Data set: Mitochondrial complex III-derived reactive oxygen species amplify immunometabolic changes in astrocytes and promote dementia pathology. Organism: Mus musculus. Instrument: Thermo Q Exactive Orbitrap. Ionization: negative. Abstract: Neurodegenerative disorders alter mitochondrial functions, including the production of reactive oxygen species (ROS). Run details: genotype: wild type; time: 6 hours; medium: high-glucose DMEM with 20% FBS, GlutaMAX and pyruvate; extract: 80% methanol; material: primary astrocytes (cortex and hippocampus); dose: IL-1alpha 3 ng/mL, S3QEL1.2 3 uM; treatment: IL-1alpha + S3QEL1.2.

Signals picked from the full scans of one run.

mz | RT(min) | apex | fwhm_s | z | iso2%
685.007 | 13.35 | 1.1e5 | 14 | - | -
144.067 | 13.35 | 8.8e4 | 301 | - | -
454.977 | 13.35 | 8.6e4 | 11 | - | -
782.984 | 13.35 | 7.2e4 | 12 | - | -
140.012 | 13.35 | 5.5e4 | 7 | - | -
270.002 | 13.35 | 3.5e4 | 11 | - | -
185.118 | 13.35 | 3.3e4 | 15 | - | -
180.030 | 13.35 | 2.9e4 | 78 | - | -
745.895 | 13.38 | 6.3e4 | 25 | - | -
139.017 | 13.38 | 3.9e4 | 136 | - | -
131.091 | 13.38 | 3.9e4 | 139 | - | -
165.019 | 13.40 | 1.8e5 | 15 | - | -
610.798 | 13.40 | 9.0e4 | 23 | - | -
137.987 | 13.40 | 7.2e4 | 77 | - | -
226.003 | 13.40 | 4.5e4 | 14 | - | -
155.010 | 13.40 | 3.8e4 | 237 | - | -
203.140 | 13.40 | 3.8e4 | 19 | - | -
227.202 | 13.40 | 3.7e4 | 48 | - | -
163.040 | 13.40 | 3.1e4 | 41 | - | -
291.018 | 13.40 | 3.0e4 | 7 | - | -
193.953 | 13.42 | 2.2e5 | 23 | 1 | -
194.900 | 13.42 | 1.2e5 | 31 | - | -
308.978 | 13.42 | 3.7e4 | 16 | - | -
123.902 | 13.42 | 3.7e4 | 95 | - | -
179.035 | 13.42 | 3.1e4 | 92 | - | -
216.013 | 13.42 | 3.1e4 | 257 | - | -
500.972 | 13.44 | 1.9e5 | 14 | 1 | -
742.068 | 13.44 | 1.5e5 | 16 | 1 | -
90.028 | 13.44 | 8.5e4 | 297 | - | -
287.995 | 13.44 | 7.2e4 | 27 | - | -
147.020 | 13.44 | 5.7e4 | 273 | - | -
474.812 | 13.44 | 5.6e4 | 16 | - | -
840.045 | 13.44 | 4.0e4 | 14 | - | -
198.899 | 13.44 | 3.1e4 | 33 | - | -
414.846 | 13.46 | 3.6e5 | 20 | - | -
135.945 | 13.46 | 1.2e5 | 19 | - | -
352.890 | 13.46 | 1.1e5 | 21 | - | -
194.937 | 13.46 | 1.1e5 | 23 | - | -
432.856 | 13.46 | 1.0e5 | 20 | - | -
428.856 | 13.46 | 5.3e4 | 21 | - | -
608.837 | 13.46 | 3.8e4 | 24 | - | -
176.928 | 13.46 | 3.7e4 | 19 | - | -
336.876 | 13.46 | 3.7e4 | 24 | - | -
192.991 | 13.46 | 3.0e4 | 46 | - | -
512.822 | 13.48 | 4.0e5 | 20 | - | -
142.998 | 13.48 | 9.4e4 | 14 | - | -
194.956 | 13.48 | 9.2e4 | 23 | - | -
170.997 | 13.48 | 5.2e4 | 37 | - | -
200.986 | 13.48 | 4.5e4 | 20 | - | -
314.880 | 13.50 | 2.1e5 | 19 | - | -
95.976 | 13.50 | 1.7e5 | 24 | - | -
394.846 | 13.50 | 1.6e5 | 16 | - | -
194.939 | 13.50 | 1.1e5 | 16 | - | -
294.927 | 13.50 | 8.6e4 | 23 | - | -
458.853 | 13.50 | 8.0e4 | 24 | - | -
173.009 | 13.50 | 5.3e4 | 14 | - | -
130.039 | 13.50 | 4.1e4 | 159 | - | -
130.023 | 13.50 | 3.1e4 | 13 | - | -
373.065 | 13.50 | 3.0e4 | 8 | - | -
155.071 | 13.50 | 2.9e4 | 54 | - | -
99.009 | 13.52 | 1.7e5 | 269 | - | -
510.860 | 13.52 | 1.4e5 | 20 | - | -
275.088 | 13.52 | 1.2e5 | 11 | - | -
137.940 | 13.52 | 5.8e4 | 24 | - | -
128.031 | 13.52 | 3.2e4 | 17 | - | -
236.903 | 13.54 | 2.5e5 | 23 | - | -
532.843 | 13.54 | 1.3e5 | 23 | - | -
414.858 | 13.54 | 8.2e4 | 23 | - | -
256.910 | 13.54 | 4.8e4 | 24 | - | -
378.886 | 13.54 | 4.6e4 | 25 | - | -
176.944 | 13.54 | 4.1e4 | 25 | - | -
256.918 | 13.54 | 3.3e4 | 17 | - | -
360.876 | 13.54 | 3.2e4 | 18 | - | -
548.815 | 13.54 | 3.1e4 | 11 | - | -
274.872 | 13.57 | 1.4e5 | 60 | - | -
255.913 | 13.57 | 8.4e4 | 20 | - | -
630.818 | 13.57 | 7.8e4 | 19 | - | -
296.869 | 13.57 | 3.6e4 | 15 | - | -
272.019 | 13.57 | 3.5e4 | 13 | - | -
176.020 | 13.57 | 3.5e4 | 10 | - | -
272.924 | 13.57 | 3.4e4 | 18 | - | -
654.764 | 13.57 | 3.0e4 | 13 | - | -
273.013 | 13.59 | 2.4e5 | 11 | - | -
182.997 | 13.59 | 1.8e5 | 15 | - | -
534.802 | 13.59 | 9.4e4 | 19 | - | -
404.053 | 13.59 | 7.1e4 | 31 | - | -
330.879 | 13.59 | 5.5e4 | 23 | - | -
354.838 | 13.59 | 5.2e4 | 25 | - | -
370.989 | 13.59 | 4.7e4 | 9 | - | -
436.827 | 13.59 | 4.4e4 | 22 | - | -
632.781 | 13.59 | 4.3e4 | 18 | - | -
174.041 | 13.59 | 3.4e4 | 54 | - | -
332.980 | 13.59 | 3.3e4 | 9 | - | -
467.953 | 13.59 | 3.2e4 | 8 | - | -
436.840 | 13.59 | 3.2e4 | 14 | - | -
109.041 | 13.61 | 1.0e5 | 296 | - | -
127.004 | 13.61 | 5.0e4 | 18 | - | -
476.958 | 13.61 | 3.8e4 | 14 | - | -
308.057 | 13.61 | 3.0e4 | 57 | - | -
369.977 | 13.63 | 3.4e5 | 15 | - | -
